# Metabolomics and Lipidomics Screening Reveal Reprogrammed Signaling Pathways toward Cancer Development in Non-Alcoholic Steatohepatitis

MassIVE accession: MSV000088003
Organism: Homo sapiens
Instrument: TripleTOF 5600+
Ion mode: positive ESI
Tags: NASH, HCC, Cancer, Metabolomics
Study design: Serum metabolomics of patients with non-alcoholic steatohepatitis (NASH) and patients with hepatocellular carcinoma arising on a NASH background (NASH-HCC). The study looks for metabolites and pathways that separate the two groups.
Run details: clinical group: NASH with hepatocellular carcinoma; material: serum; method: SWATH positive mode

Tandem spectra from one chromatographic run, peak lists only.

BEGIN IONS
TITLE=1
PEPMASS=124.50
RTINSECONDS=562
58.065 47
59.050 32
59.073 19
65.037 15
72.081 12
73.065 23
77.039 17
91.055 7
93.060 10
118.087 100
119.087 11
121.032 18
121.088 8
122.096 15
END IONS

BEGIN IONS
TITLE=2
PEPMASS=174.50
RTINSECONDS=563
59.049 32
69.068 35
73.063 46
84.958 31
93.060 43
105.068 36
107.080 30
118.087 40
133.065 35
135.043 88
149.021 100
162.113 35
163.036 59
171.146 29
END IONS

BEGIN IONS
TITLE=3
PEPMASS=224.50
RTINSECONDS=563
59.048 9
73.064 100
117.087 6
131.106 29
149.022 19
155.069 9
159.064 10
165.053 11
173.083 10
205.159 28
207.159 38
208.160 6
217.105 20
220.178 10
END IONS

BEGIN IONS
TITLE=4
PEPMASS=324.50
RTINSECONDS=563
59.051 35
111.118 36
133.095 67
199.171 49
225.074 36
255.118 39
256.106 34
283.108 67
301.123 100
302.113 38
303.114 38
305.146 40
313.114 37
317.121 62
END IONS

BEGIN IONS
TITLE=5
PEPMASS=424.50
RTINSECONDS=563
89.058 66
133.085 100
177.109 49
207.030 23
221.084 19
221.135 26
295.101 28
299.138 26
393.222 19
409.179 32
412.741 18
414.759 23
415.254 48
421.248 18
END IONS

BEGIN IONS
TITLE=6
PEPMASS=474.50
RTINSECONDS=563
89.059 56
133.087 63
147.064 33
177.111 39
341.016 100
342.017 35
369.122 28
429.089 55
430.091 31
445.121 99
446.117 37
447.119 32
453.211 30
457.278 32
END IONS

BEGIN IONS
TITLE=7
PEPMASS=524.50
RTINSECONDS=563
133.084 37
281.050 100
282.050 24
283.046 25
415.032 23
487.311 58
501.295 26
503.111 29
504.343 24
505.110 21
509.293 31
518.316 29
519.136 21
520.327 21
END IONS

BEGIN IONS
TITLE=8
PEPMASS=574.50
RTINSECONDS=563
89.058 16
133.085 30
177.112 12
545.322 14
553.320 19
553.835 11
554.340 11
562.344 17
563.358 9
564.360 22
567.332 20
569.294 100
570.305 27
571.289 23
END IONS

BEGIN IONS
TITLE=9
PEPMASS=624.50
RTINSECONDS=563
120.080 65
133.085 88
166.085 100
177.111 53
355.071 47
597.857 58
606.367 62
608.382 48
610.179 68
611.189 68
619.754 91
619.870 72
620.256 61
620.371 53
END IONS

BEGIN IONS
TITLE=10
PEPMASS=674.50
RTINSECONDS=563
133.085 68
177.103 61
641.878 80
642.382 100
650.394 97
650.897 96
651.397 67
652.347 65
652.402 50
660.860 59
661.362 53
671.320 85
671.826 60
672.406 57
END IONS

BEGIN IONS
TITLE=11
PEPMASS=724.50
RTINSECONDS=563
177.088 44
698.794 43
699.287 100
699.789 54
700.288 29
704.880 17
713.338 27
714.349 16
715.342 19
717.374 53
717.766 17
718.266 34
718.385 17
718.768 28
END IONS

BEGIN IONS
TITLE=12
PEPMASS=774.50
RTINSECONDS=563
752.456 26
754.446 24
756.209 26
757.357 83
758.382 29
759.225 38
760.228 29
761.390 100
762.400 24
763.423 42
768.224 24
768.470 27
769.977 24
770.474 25
END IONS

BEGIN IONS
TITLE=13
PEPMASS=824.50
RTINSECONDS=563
801.398 47
802.398 18
805.420 100
806.426 34
807.433 40
808.162 12
808.495 14
809.487 13
811.495 23
813.380 17
820.489 12
821.505 21
821.759 22
822.022 20
END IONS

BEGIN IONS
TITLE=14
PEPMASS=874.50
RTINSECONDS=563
848.766 19
850.440 35
851.462 58
852.487 40
853.279 30
853.523 35
853.792 31
855.513 23
859.785 20
863.525 18
867.521 19
868.500 71
869.511 37
872.542 100
END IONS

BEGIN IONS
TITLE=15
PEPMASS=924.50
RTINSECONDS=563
903.782 33
906.273 41
908.312 34
908.566 48
908.808 50
909.067 48
909.318 35
909.556 34
909.806 34
912.530 100
913.534 83
916.563 82
917.484 33
917.549 32
END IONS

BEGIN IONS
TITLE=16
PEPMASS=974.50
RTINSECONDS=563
954.094 36
954.323 24
956.559 100
957.376 27
957.567 79
958.569 24
959.578 30
960.562 26
960.941 24
962.533 24
963.567 23
964.125 52
971.588 27
971.853 23
END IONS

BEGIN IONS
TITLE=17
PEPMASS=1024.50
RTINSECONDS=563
989.283 78
989.600 49
992.617 59
998.629 51
1002.577 100
1006.342 48
1011.533 59
1014.533 92
1015.963 57
1019.652 60
1019.943 71
1020.617 55
1021.520 66
1022.556 66
END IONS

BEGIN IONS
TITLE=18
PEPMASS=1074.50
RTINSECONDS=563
926.348 76
1054.614 57
1055.443 55
1055.560 52
1057.980 67
1058.344 100
1061.277 50
1062.622 79
1063.642 67
1064.157 65
1065.162 50
1065.987 90
1067.561 74
1068.628 81
END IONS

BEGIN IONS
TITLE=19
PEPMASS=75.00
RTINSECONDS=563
51.026 3
53.002 7
53.039 5
58.064 4
59.053 100
60.049 9
60.081 5
61.028 5
65.036 3
68.052 5
69.045 21
70.067 4
72.081 9
73.066 5
END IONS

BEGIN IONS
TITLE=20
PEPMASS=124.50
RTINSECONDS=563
55.054 12
58.066 61
59.049 20
59.073 15
65.039 13
72.081 9
73.065 18
77.041 16
114.091 8
115.062 8
118.087 100
119.089 10
121.028 13
122.091 8
END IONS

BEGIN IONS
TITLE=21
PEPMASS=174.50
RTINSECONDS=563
59.051 38
67.055 27
73.065 27
77.039 33
95.087 28
105.072 31
135.046 94
135.105 32
144.085 27
149.024 100
162.113 34
163.039 54
171.148 27
172.098 33
END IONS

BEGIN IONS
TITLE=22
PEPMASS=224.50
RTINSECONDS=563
59.049 10
73.064 100
91.054 6
93.068 6
131.107 36
149.024 28
155.071 11
159.066 7
165.056 9
173.084 11
205.159 23
207.159 34
217.108 24
220.184 6
END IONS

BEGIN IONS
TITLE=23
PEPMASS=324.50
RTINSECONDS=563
112.894 63
133.086 98
163.083 55
199.168 67
255.113 72
256.106 99
271.229 57
283.110 100
301.131 98
302.102 78
303.123 90
307.239 71
315.128 100
317.113 70
END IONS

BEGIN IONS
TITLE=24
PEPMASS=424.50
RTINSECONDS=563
87.043 24
89.059 96
129.054 23
133.085 100
149.023 26
177.109 46
221.085 22
221.135 27
299.139 40
406.257 30
409.188 23
414.758 21
415.256 31
419.219 25
END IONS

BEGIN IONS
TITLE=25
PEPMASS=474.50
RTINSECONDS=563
89.061 52
133.087 86
147.067 30
177.111 37
341.021 100
342.022 33
369.123 21
429.091 59
430.095 24
445.124 65
446.125 26
453.211 28
461.156 25
462.158 22
END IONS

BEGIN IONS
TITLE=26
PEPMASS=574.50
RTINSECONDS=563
89.061 23
133.087 29
177.112 15
545.329 12
553.220 10
553.320 29
555.296 11
560.321 11
562.340 12
564.356 13
567.313 18
569.298 100
570.299 33
571.307 12
END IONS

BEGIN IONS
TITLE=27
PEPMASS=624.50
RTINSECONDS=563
120.079 69
133.084 78
166.085 100
177.110 48
589.344 41
597.857 56
606.370 68
608.368 40
610.186 48
611.205 69
619.750 89
619.867 64
620.254 66
620.367 54
END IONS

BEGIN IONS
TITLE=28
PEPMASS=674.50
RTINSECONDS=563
133.084 79
177.109 47
641.879 62
642.389 70
650.396 63
650.898 82
651.393 36
652.353 43
652.396 41
660.862 70
661.361 39
669.307 40
671.323 100
671.827 67
END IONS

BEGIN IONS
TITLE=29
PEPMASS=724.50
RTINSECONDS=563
177.087 44
324.156 24
698.793 69
699.286 100
699.786 83
700.286 25
701.312 19
713.336 29
715.346 28
717.364 43
718.260 36
718.373 21
718.755 24
719.270 21
END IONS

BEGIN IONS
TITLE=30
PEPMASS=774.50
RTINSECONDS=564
753.455 32
757.364 96
758.222 49
758.374 67
759.221 32
760.229 49
761.404 100
762.417 52
763.422 68
765.410 38
767.466 37
768.459 34
771.475 29
772.473 30
END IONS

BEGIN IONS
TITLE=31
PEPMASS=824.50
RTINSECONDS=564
801.255 10
801.379 34
802.390 15
803.391 12
803.501 11
805.414 100
806.424 53
807.444 23
810.751 10
810.998 10
811.479 19
818.511 11
821.522 13
822.002 13
END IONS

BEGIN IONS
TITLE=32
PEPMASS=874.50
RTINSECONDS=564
850.454 38
851.462 49
853.036 29
853.276 36
853.531 37
853.784 19
854.040 21
856.777 17
857.768 20
859.534 19
868.511 50
869.521 30
870.520 22
872.542 100
END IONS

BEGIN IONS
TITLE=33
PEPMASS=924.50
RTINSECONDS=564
907.542 22
908.298 20
908.567 33
908.821 23
909.307 20
909.562 25
912.540 100
913.552 49
914.555 25
916.567 79
917.580 38
918.044 24
918.562 32
920.059 21
END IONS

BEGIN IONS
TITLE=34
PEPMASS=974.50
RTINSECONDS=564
952.335 32
956.569 100
957.574 77
958.086 29
958.580 35
959.582 46
961.534 32
962.533 29
964.349 30
964.590 27
964.848 29
965.090 34
968.955 43
971.575 25
END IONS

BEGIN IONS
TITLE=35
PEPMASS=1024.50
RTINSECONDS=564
999.844 65
1000.579 65
1001.580 77
1002.333 60
1002.591 75
1003.371 60
1003.560 77
1009.624 67
1015.132 72
1016.353 70
1020.593 63
1021.530 100
1022.085 63
1022.535 70
END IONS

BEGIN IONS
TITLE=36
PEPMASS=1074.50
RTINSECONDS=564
1045.453 59
1052.594 72
1052.942 100
1053.508 72
1055.394 67
1055.573 55
1057.340 77
1061.353 65
1062.625 70
1063.553 65
1065.533 77
1067.523 70
1068.500 68
1070.602 50
END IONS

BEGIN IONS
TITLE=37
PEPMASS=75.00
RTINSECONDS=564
53.001 19
53.038 5
55.053 12
58.063 4
59.052 100
60.047 9
60.079 4
61.030 11
67.051 4
69.043 37
70.061 5
72.042 3
72.079 10
73.061 9
END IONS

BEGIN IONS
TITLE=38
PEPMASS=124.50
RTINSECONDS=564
58.064 67
59.048 17
59.071 14
65.037 19
72.081 9
73.064 28
77.037 9
79.049 9
107.071 10
109.012 11
118.084 100
119.086 8
121.028 11
122.095 8
END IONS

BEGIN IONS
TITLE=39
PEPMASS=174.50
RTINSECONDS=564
77.039 35
91.057 28
105.071 39
107.050 31
118.085 30
121.031 30
123.080 43
133.066 49
135.045 92
135.101 32
143.072 33
149.025 100
150.094 29
162.112 42
END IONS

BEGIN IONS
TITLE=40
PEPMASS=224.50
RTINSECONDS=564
59.049 14
73.065 100
91.055 11
131.108 59
149.024 32
159.068 18
165.056 22
173.083 16
205.161 44
207.162 73
217.108 47
219.172 13
220.183 19
222.117 14
END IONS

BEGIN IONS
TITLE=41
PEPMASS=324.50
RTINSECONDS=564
59.058 33
199.169 32
227.116 45
255.113 70
256.107 32
273.119 72
283.108 45
301.123 42
302.156 27
305.147 31
315.132 100
316.133 30
317.122 43
318.224 43
END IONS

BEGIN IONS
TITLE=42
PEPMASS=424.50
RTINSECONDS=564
89.060 62
131.072 17
133.087 100
177.112 42
221.087 18
295.106 21
299.140 39
401.259 18
404.239 23
406.257 23
409.189 24
414.762 21
415.259 36
419.227 19
END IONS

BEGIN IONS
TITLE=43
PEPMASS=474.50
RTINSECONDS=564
89.059 54
133.086 85
147.066 30
177.113 41
221.084 29
341.016 100
342.018 30
429.087 69
430.091 26
445.117 77
446.125 36
447.122 38
456.775 31
459.287 29
END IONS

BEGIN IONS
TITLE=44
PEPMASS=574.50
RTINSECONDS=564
89.058 13
133.085 21
177.110 10
545.324 19
553.318 20
554.318 12
559.304 10
562.346 23
564.352 13
567.265 11
567.326 21
569.297 100
570.300 36
571.284 15
END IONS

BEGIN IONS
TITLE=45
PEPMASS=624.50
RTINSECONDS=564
120.081 73
133.086 87
166.085 100
177.111 56
597.854 59
606.367 74
606.870 46
610.179 77
611.210 64
613.321 64
619.750 96
619.870 61
620.253 75
620.367 61
END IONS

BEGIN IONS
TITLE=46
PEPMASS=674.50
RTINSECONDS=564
133.086 73
633.367 42
641.884 78
642.383 98
650.396 100
650.900 89
651.406 46
652.354 65
653.375 38
660.864 56
661.360 45
671.328 100
671.824 58
672.331 42
END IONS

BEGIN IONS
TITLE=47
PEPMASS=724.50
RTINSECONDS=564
177.085 49
698.790 37
699.282 100
699.780 52
700.272 36
713.334 39
714.344 20
715.351 29
717.367 56
717.762 20
718.262 30
718.375 24
718.762 31
719.269 22
END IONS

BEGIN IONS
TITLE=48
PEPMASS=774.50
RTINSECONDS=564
753.368 36
755.387 50
757.354 89
758.367 27
758.730 27
759.220 49
761.387 100
762.397 45
765.716 28
766.232 28
766.831 27
768.454 31
770.485 33
770.953 31
END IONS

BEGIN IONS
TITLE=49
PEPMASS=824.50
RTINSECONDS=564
797.749 18
801.394 42
802.404 31
805.416 100
806.427 40
807.448 50
811.483 21
814.003 17
814.480 20
816.499 15
817.275 15
817.454 14
821.252 19
824.488 54
END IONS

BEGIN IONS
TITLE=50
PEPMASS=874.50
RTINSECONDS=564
850.031 22
850.449 36
851.462 50
852.477 24
853.027 35
853.282 43
853.530 37
855.524 34
856.535 24
858.533 25
868.510 83
869.520 39
870.529 35
872.540 100
END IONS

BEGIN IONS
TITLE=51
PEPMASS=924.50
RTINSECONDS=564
898.069 22
905.560 25
906.283 25
908.555 40
908.811 25
909.062 33
912.534 93
913.536 46
915.556 27
915.810 24
916.568 100
917.562 71
918.567 26
921.523 26
END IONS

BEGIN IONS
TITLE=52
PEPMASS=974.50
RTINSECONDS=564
935.313 23
936.835 23
942.327 29
955.268 23
956.570 100
956.853 22
957.565 79
958.570 27
964.325 23
964.609 35
967.368 33
967.596 25
969.845 22
970.054 23
END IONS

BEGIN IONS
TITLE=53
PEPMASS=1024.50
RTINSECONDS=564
1000.603 25
1002.569 24
1003.586 21
1005.536 14
1008.348 18
1008.600 19
1009.571 21
1013.531 14
1018.577 15
1019.367 19
1020.114 13
1021.510 100
1022.446 21
1022.541 45
END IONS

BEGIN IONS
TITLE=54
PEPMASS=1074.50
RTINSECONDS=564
740.307 55
1045.435 100
1047.630 55
1054.587 53
1056.394 73
1057.623 60
1057.989 48
1059.596 63
1065.552 63
1066.385 96
1067.575 91
1070.464 51
1072.149 45
1072.930 56
END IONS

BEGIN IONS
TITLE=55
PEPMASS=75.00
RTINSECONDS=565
50.024 3
51.022 3
53.003 13
53.037 2
58.067 9
59.051 100
60.045 9
60.081 7
61.030 3
61.037 5
65.039 5
69.046 16
70.065 2
72.081 7
END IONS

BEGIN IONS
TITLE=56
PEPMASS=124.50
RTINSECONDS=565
51.023 6
58.066 66
59.048 28
59.071 21
65.039 14
72.081 11
73.064 18
77.039 14
79.054 9
91.055 9
105.033 7
109.010 8
118.087 100
121.031 9
END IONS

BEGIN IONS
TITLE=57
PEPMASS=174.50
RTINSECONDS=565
73.067 29
77.038 30
105.072 28
107.049 28
121.030 28
129.065 29
133.068 35
135.046 95
135.102 33
149.024 100
157.094 30
161.100 44
162.115 43
163.040 37
END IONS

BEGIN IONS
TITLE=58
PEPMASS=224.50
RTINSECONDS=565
59.048 10
73.064 100
91.053 9
93.068 7
131.107 24
149.023 21
159.066 7
165.059 10
173.082 9
205.159 25
206.162 9
207.160 37
217.109 24
220.183 10
END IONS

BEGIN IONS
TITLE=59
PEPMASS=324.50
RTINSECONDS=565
133.082 15
197.927 14
227.118 34
228.112 16
245.132 16
255.111 56
256.109 23
273.122 82
274.116 36
301.132 27
302.120 20
315.134 100
316.140 18
317.116 22
END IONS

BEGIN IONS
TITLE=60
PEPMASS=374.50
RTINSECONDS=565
112.896 24
133.088 21
149.024 69
267.001 38
287.142 24
329.151 31
341.112 20
355.071 100
356.076 23
361.141 22
361.177 22
365.162 21
371.110 43
371.234 21
END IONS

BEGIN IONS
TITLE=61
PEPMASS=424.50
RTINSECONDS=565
87.046 22
89.061 66
112.898 20
133.088 100
177.113 55
295.106 19
299.141 28
371.233 22
404.228 21
406.245 20
409.176 34
414.764 23
415.260 64
421.239 36
END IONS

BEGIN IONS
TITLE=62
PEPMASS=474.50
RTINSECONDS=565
89.059 37
133.085 51
147.065 26
177.113 30
221.082 32
341.018 100
342.019 29
429.089 56
445.121 71
446.121 31
447.120 35
453.201 33
458.291 31
467.203 29
END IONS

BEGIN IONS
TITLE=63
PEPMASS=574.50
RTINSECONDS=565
89.058 15
133.086 26
177.112 11
545.319 15
547.340 10
553.242 10
553.324 25
554.333 9
562.344 13
564.365 17
567.314 21
569.292 100
570.300 29
571.287 20
END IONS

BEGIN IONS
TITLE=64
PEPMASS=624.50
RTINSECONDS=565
120.082 64
133.087 94
166.088 96
355.072 46
597.862 51
606.370 89
608.363 51
610.186 56
611.188 53
613.330 49
619.752 100
619.871 63
620.252 76
620.370 56
END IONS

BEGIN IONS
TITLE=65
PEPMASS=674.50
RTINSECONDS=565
133.087 54
177.109 52
641.882 59
642.391 87
650.400 69
650.901 100
651.410 41
652.359 72
660.868 60
661.364 57
671.330 88
671.830 47
672.328 43
672.414 43
END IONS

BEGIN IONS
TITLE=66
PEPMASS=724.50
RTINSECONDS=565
177.087 46
698.788 49
699.285 100
699.780 71
700.287 30
704.870 31
705.407 39
713.333 40
715.350 45
717.366 53
718.255 37
718.367 28
718.764 27
719.400 35
END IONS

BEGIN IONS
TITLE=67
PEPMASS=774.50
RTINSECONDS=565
757.355 80
758.226 20
758.358 21
758.449 20
759.219 30
760.224 20
761.226 21
761.385 100
762.390 37
767.384 21
768.027 23
769.720 22
770.228 27
771.406 18
END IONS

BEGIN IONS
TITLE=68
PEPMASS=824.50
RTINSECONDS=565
801.047 18
801.391 60
802.407 30
805.427 100
806.424 50
807.455 22
811.511 19
813.296 19
813.498 20
814.495 27
821.271 27
821.760 27
821.999 19
824.494 48
END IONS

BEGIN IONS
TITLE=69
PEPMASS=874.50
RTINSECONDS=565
849.515 20
850.453 34
851.458 50
853.026 26
853.284 35
853.521 31
854.282 23
856.283 20
857.525 23
858.510 19
868.513 75
869.523 28
870.520 24
872.537 100
END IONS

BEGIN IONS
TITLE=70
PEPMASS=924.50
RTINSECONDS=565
907.281 19
908.310 23
908.561 20
909.065 40
909.315 25
909.565 23
912.323 31
912.537 91
913.537 56
914.558 25
916.575 100
916.785 19
917.581 47
918.564 26
END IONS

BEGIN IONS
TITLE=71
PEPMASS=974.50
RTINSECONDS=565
939.550 21
956.569 100
957.565 59
958.585 41
959.563 24
963.337 26
963.850 17
964.100 18
964.337 22
965.594 19
968.080 27
970.572 21
971.347 23
972.109 19
END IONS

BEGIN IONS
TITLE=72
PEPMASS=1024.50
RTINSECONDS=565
983.581 13
996.121 9
1000.595 11
1001.593 27
1002.268 10
1005.553 9
1008.603 11
1008.918 13
1013.540 17
1018.110 11
1019.579 9
1020.947 9
1021.521 100
1022.522 40
END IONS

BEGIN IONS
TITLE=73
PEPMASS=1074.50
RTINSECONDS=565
740.285 53
926.366 44
1045.423 51
1049.649 52
1050.574 44
1054.558 43
1055.583 100
1056.407 71
1057.354 53
1058.059 45
1059.785 72
1062.630 86
1065.588 51
1070.627 47
END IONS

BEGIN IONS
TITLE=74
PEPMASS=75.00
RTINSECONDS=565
50.017 3
51.024 3
52.030 6
53.004 12
53.039 7
56.054 3
59.050 100
60.051 6
60.082 3
61.030 6
65.037 5
69.045 21
70.064 4
73.067 7
END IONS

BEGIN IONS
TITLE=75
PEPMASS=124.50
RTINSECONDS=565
58.066 87
59.050 19
59.073 29
65.039 17
72.082 12
73.067 18
77.039 23
79.057 8
91.055 8
105.036 14
109.011 9
118.088 100
119.090 9
122.096 9
END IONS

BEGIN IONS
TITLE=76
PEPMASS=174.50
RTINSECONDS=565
73.066 29
105.036 20
105.071 40
118.088 24
130.071 35
133.068 28
133.099 30
135.046 66
135.102 44
149.025 100
153.127 26
160.090 36
162.116 43
163.039 22
END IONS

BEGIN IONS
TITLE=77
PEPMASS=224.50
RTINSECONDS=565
59.048 13
73.064 100
77.038 8
91.053 10
93.069 9
131.105 20
149.021 24
155.068 8
159.063 9
165.054 10
205.158 19
207.160 25
217.105 15
220.186 9
END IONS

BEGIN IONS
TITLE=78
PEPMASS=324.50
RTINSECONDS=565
112.897 13
227.121 30
228.105 16
255.116 42
256.112 16
269.122 12
273.125 76
274.114 28
275.126 16
283.111 15
301.131 13
315.136 100
316.141 36
317.116 14
END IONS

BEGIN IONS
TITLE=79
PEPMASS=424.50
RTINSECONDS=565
89.061 68
133.086 100
149.024 21
175.099 20
177.112 43
221.086 18
299.139 35
371.220 20
398.250 19
404.232 19
406.245 20
409.188 32
414.254 26
415.254 36
END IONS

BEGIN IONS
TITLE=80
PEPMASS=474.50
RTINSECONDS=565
89.058 53
133.085 61
147.064 33
177.113 29
221.085 30
341.016 76
342.016 31
343.011 30
369.123 31
429.083 76
431.090 30
445.123 100
446.121 53
453.205 38
END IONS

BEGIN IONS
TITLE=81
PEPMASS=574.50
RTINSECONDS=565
89.059 13
133.086 21
177.111 13
545.309 15
551.239 11
553.224 11
553.324 23
560.318 10
562.346 26
564.352 20
565.342 10
567.307 21
569.291 100
570.298 23
END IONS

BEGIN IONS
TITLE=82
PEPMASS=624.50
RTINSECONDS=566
120.082 53
133.087 82
166.088 100
177.113 43
597.858 47
606.373 54
610.186 68
611.190 39
611.358 45
613.324 58
619.754 68
619.874 52
620.258 69
620.375 48
END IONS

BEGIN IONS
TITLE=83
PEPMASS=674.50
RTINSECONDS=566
133.085 62
177.110 58
641.885 70
642.381 93
642.889 45
650.394 96
650.895 96
651.398 59
652.347 52
660.856 71
671.323 100
671.825 47
672.405 61
672.907 56
END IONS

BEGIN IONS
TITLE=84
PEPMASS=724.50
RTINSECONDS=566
177.084 74
699.288 95
699.788 37
701.373 31
705.394 29
711.271 29
713.345 77
715.355 43
715.851 33
717.369 100
717.758 30
718.256 51
718.385 34
719.401 34
END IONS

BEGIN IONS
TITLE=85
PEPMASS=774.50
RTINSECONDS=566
752.445 35
755.242 38
757.365 93
758.229 44
758.373 40
758.742 37
759.371 51
760.222 52
761.402 100
763.433 43
766.491 34
769.738 33
770.246 40
770.372 38
END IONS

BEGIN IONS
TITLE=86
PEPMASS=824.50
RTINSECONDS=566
797.994 17
801.395 46
801.877 17
802.394 23
803.398 26
805.429 100
806.419 28
807.451 43
812.503 36
814.254 17
821.263 24
821.769 19
822.262 18
824.492 47
END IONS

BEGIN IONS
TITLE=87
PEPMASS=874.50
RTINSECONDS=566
851.462 52
852.486 28
853.021 19
853.276 24
853.529 30
853.785 18
855.521 17
856.792 17
857.527 17
863.532 20
868.518 60
869.512 21
870.530 24
872.542 100
END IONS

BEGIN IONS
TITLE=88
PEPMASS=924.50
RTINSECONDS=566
901.060 19
904.566 19
908.570 25
909.058 27
909.315 29
909.564 27
911.349 20
912.543 93
913.545 37
915.544 19
916.564 100
917.538 61
918.549 30
921.510 25
END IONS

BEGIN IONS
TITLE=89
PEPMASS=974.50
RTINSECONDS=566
935.816 41
955.393 38
955.555 30
956.563 100
957.566 77
958.579 33
959.567 36
960.831 28
961.565 29
964.082 45
964.344 28
967.558 31
969.537 26
970.341 28
END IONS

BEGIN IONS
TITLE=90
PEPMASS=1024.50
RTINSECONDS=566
984.566 8
1000.590 19
1001.389 8
1001.600 18
1001.919 8
1005.535 13
1007.572 8
1011.330 8
1012.371 10
1017.630 7
1019.608 10
1020.986 11
1021.518 100
1022.516 41
END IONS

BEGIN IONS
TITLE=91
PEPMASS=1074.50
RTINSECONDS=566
926.324 35
926.365 38
1046.390 49
1052.458 39
1055.307 29
1056.498 36
1057.409 100
1057.618 39
1057.811 36
1060.549 35
1062.627 51
1063.471 33
1069.375 29
1070.646 33
END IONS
